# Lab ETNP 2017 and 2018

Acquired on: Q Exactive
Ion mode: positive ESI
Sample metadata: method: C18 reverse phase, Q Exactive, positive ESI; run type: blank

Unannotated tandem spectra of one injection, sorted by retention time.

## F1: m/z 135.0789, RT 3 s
• 93.045 <100>
• 94.052 <65>
• 135.079 <58>
• 84.032 <12>
• 83.024 <3>
• 95.060 <2>

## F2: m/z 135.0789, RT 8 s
• 93.045 <100>
• 94.053 <64>
• 135.079 <59>
• 84.032 <12>
• 83.024 <4>
• 95.060 <2>

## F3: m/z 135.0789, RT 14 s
• 93.045 <100>
• 94.052 <64>
• 135.079 <58>
• 84.032 <12>
• 83.024 <4>
• 95.060 <2>

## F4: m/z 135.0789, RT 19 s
• 93.045 <100>
• 94.052 <64>
• 135.079 <57>
• 84.032 <12>
• 83.024 <3>
• 95.060 <2>

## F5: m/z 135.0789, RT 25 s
• 93.045 <100>
• 94.052 <64>
• 135.079 <56>
• 84.032 <12>
• 83.024 <3>
• 95.060 <2>

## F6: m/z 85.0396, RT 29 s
• 84.960 <100>
• 85.028 <55>
• 85.065 <9>
• 85.059 <4>
• 85.076 <2>

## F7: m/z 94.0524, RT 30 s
• 80.035 <100>
• 82.014 <22>
• 77.029 <3>
• 84.990 <2>

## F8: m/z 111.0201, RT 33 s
• 88.004 <100>
• 97.009 <36>
• 79.018 <9>
• 100.011 <7>
• 78.999 <3>
• 75.935 <2>

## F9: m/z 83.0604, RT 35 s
• 83.060 <100>
• 80.034 <37>
• 81.033 <3>

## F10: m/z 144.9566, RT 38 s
• 122.019 <100>
• 97.008 <11>
• 100.112 <11>
• 81.014 <6>
• 84.960 <4>
• 117.970 <4>
• 133.965 <4>
• 90.020 <4>
• 132.957 <3>
• 104.009 <3>
• 134.972 <2>
• 121.966 <2>
• 115.954 <2>

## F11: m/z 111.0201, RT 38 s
• 88.004 <100>
• 97.009 <47>
• 79.018 <21>
• 88.023 <14>
• 100.011 <11>
• 75.936 <3>
• 93.946 <2>

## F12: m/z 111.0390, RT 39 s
• 88.004 <100>
• 97.009 <38>
• 79.018 <36>
• 88.023 <18>
• 100.011 <14>
• 75.936 <4>
• 93.946 <3>

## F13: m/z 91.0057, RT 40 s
• 79.018 <100>
• 88.023 <52>
• 75.936 <26>
• 88.004 <18>
• 77.013 <11>
• 89.002 <7>

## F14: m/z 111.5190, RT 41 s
• 88.004 <100>
• 89.001 <59>
• 97.009 <52>
• 100.011 <46>
• 98.007 <36>
• 79.018 <22>
• 88.023 <20>
• 75.936 <10>
• 93.946 <8>
• 76.995 <5>
• 103.954 <4>
• 91.006 <3>
• 77.013 <2>
• 106.015 <2>

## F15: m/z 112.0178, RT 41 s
• 89.002 <100>
• 98.007 <58>
• 100.011 <25>
• 75.936 <8>
• 93.946 <7>
• 88.004 <7>
• 76.995 <4>
• 103.954 <3>
• 80.000 <3>
• 97.009 <3>
• 107.012 <2>
• 79.018 <2>

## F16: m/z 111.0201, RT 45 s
• 88.004 <100>
• 97.009 <52>
• 79.018 <52>
• 88.023 <47>
• 100.011 <9>
• 83.049 <3>
• 87.004 <3>
• 106.015 <2>

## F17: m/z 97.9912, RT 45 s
• 79.018 <100>
• 88.023 <49>
• 87.004 <10>

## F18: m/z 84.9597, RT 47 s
• 85.059 <100>
• 84.960 <87>
• 85.029 <15>

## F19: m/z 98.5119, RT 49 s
• 87.004 <100>
• 81.034 <42>
• 81.070 <40>

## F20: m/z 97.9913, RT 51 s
• 79.018 <100>
• 88.023 <54>
• 87.004 <34>
• 80.058 <16>

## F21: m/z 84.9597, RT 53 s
• 84.960 <100>
• 77.401 <2>

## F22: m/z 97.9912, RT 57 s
• 87.004 <100>
• 79.019 <33>
• 92.985 <32>

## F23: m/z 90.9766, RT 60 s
• 79.018 <100>
• 88.023 <51>
• 77.013 <9>
• 77.017 <5>

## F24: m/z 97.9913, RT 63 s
• 87.004 <100>
• 81.034 <31>

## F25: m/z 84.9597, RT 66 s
• 85.059 <100>
• 84.960 <68>
• 85.029 <23>

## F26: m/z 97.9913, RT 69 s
• 87.004 <100>
• 92.986 <32>
• 81.070 <28>
• 76.991 <26>

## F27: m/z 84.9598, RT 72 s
• 84.960 <100>
• 80.243 <3>

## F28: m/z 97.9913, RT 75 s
• 87.004 <100>
• 92.986 <44>

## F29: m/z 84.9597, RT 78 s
• 85.059 <100>
• 84.960 <93>
• 85.028 <25>
• 83.738 <2>

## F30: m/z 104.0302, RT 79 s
• 81.015 <100>
• 90.020 <71>
• 99.025 <4>
• 97.008 <3>

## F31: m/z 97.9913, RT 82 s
• 87.004 <100>

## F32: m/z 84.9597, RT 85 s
• 84.960 <100>
• 75.071 <2>

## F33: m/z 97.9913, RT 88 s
• 87.004 <100>
• 86.007 <26>

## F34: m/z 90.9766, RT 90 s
• 79.018 <100>
• 76.515 <68>
• 88.023 <64>
• 85.521 <10>
• 84.398 <5>

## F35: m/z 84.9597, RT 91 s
• 85.059 <100>
• 84.960 <81>
• 85.029 <20>

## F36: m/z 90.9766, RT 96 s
• 79.018 <100>
• 88.023 <59>
• 77.017 <5>

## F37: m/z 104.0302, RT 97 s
• 81.014 <100>
• 90.020 <54>
• 84.960 <3>

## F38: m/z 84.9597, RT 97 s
• 85.059 <100>
• 84.960 <93>
• 85.028 <17>
• 83.665 <3>

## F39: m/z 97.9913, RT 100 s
• 87.004 <100>
• 81.033 <53>
• 95.873 <45>

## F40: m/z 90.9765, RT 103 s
• 79.018 <100>
• 76.515 <72>
• 88.023 <68>
• 85.521 <25>
• 79.520 <9>
• 86.639 <6>
• 84.413 <5>

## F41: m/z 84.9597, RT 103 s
• 85.059 <100>
• 84.960 <91>
• 85.029 <21>

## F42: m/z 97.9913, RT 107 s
• 87.004 <100>
• 92.986 <70>

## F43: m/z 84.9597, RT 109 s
• 84.960 <100>
• 77.894 <3>

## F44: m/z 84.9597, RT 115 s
• 85.059 <100>
• 84.960 <72>
• 85.028 <21>
• 84.911 <3>

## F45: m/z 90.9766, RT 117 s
• 79.018 <100>
• 88.023 <36>
• 77.013 <16>

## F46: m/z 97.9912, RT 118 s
• 87.004 <100>

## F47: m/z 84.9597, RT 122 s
• 85.059 <100>
• 84.960 <75>
• 85.028 <13>

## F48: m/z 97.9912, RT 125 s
• 87.004 <100>
• 92.985 <31>
• 97.991 <26>
• 77.011 <22>

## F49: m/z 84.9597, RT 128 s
• 85.059 <100>
• 84.960 <65>
• 85.029 <15>

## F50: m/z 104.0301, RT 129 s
• 81.014 <100>
• 90.020 <70>
• 99.025 <5>
• 78.968 <5>
• 97.007 <3>

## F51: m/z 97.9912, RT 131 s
• 87.004 <100>
• 80.050 <41>
• 81.044 <37>

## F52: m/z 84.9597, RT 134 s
• 85.059 <100>
• 84.960 <69>
• 85.028 <19>

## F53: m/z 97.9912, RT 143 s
• 87.004 <100>

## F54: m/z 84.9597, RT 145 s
• 85.059 <100>
• 84.960 <52>
• 85.029 <15>

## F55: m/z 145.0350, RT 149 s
• 122.019 <100>
• 97.008 <12>
• 81.014 <11>
• 100.112 <8>
• 90.020 <5>
• 104.009 <3>
• 145.035 <2>
• 78.997 <2>

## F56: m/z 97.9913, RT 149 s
• 92.986 <100>
• 87.004 <71>
• 86.006 <69>
• 77.022 <64>

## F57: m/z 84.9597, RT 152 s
• 85.059 <100>
• 84.960 <58>
• 85.029 <14>

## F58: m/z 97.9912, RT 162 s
• 87.004 <100>
• 94.115 <70>
• 81.070 <63>

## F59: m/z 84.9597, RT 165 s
• 84.960 <100>
• 78.552 <5>

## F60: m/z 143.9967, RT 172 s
• 84.960 <100>
• 79.018 <35>
• 102.970 <27>
• 88.023 <25>
• 120.981 <18>
• 80.016 <7>
• 89.021 <4>
• 91.028 <3>
• 85.040 <3>
• 138.991 <3>
• 100.033 <2>

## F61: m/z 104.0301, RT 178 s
• 81.014 <100>
• 90.020 <69>
• 78.969 <3>

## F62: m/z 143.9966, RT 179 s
• 84.960 <100>
• 79.018 <38>
• 102.970 <30>
• 88.023 <23>
• 120.981 <18>
• 80.016 <5>
• 85.040 <4>
• 91.027 <4>
• 89.021 <4>

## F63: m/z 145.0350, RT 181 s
• 122.019 <100>
• 97.008 <11>
• 81.014 <11>
• 100.112 <9>
• 90.020 <6>
• 104.009 <2>
• 145.035 <2>

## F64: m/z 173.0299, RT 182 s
• 150.014 <100>
• 122.019 <62>
• 132.004 <14>
• 99.003 <11>
• 97.008 <4>
• 100.112 <3>
• 128.143 <2>
• 173.030 <2>

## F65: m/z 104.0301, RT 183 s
• 81.014 <100>
• 90.020 <64>
• 78.968 <5>
• 96.068 <2>

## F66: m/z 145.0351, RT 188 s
• 122.019 <100>
• 81.014 <12>
• 97.008 <11>
• 100.112 <9>
• 90.020 <6>
• 145.035 <2>
• 104.008 <2>

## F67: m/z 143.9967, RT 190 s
• 84.960 <100>
• 79.018 <50>
• 88.023 <30>
• 102.970 <27>
• 120.981 <19>
• 80.016 <7>
• 85.040 <5>
• 89.021 <4>
• 91.028 <4>
• 138.992 <3>
• 100.033 <2>

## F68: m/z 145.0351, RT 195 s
• 122.019 <100>
• 81.014 <13>
• 97.008 <12>
• 100.112 <10>
• 90.020 <5>
• 145.035 <3>
• 104.009 <2>

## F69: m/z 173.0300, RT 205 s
• 150.014 <100>
• 122.019 <64>
• 132.004 <15>
• 99.003 <11>
• 100.112 <3>
• 97.008 <3>
• 173.030 <3>
• 128.143 <2>

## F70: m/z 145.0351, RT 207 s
• 122.019 <100>
• 81.014 <11>
• 97.008 <10>
• 100.112 <9>
• 90.020 <6>
• 145.035 <3>
• 104.009 <3>
• 78.997 <2>

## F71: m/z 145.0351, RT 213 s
• 122.019 <100>
• 81.014 <12>
• 97.008 <11>
• 100.112 <10>
• 90.020 <7>
• 145.035 <3>
• 104.008 <2>
• 78.997 <2>

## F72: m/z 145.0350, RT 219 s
• 122.019 <100>
• 81.014 <11>
• 97.008 <11>
• 100.112 <10>
• 90.020 <6>
• 145.035 <3>
• 104.008 <2>

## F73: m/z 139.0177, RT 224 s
• 97.991 <100>
• 116.002 <86>
• 134.012 <10>
• 93.070 <6>
• 111.081 <5>
• 92.986 <4>
• 115.970 <4>
• 121.065 <4>
• 97.065 <4>
• 121.039 <3>
• 113.963 <3>
• 139.018 <3>
• 131.974 <3>
• 95.049 <2>

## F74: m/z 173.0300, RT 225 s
• 150.014 <100>
• 122.019 <62>
• 132.004 <16>
• 99.003 <12>
• 100.112 <4>
• 97.008 <3>
• 173.030 <2>
• 128.143 <2>
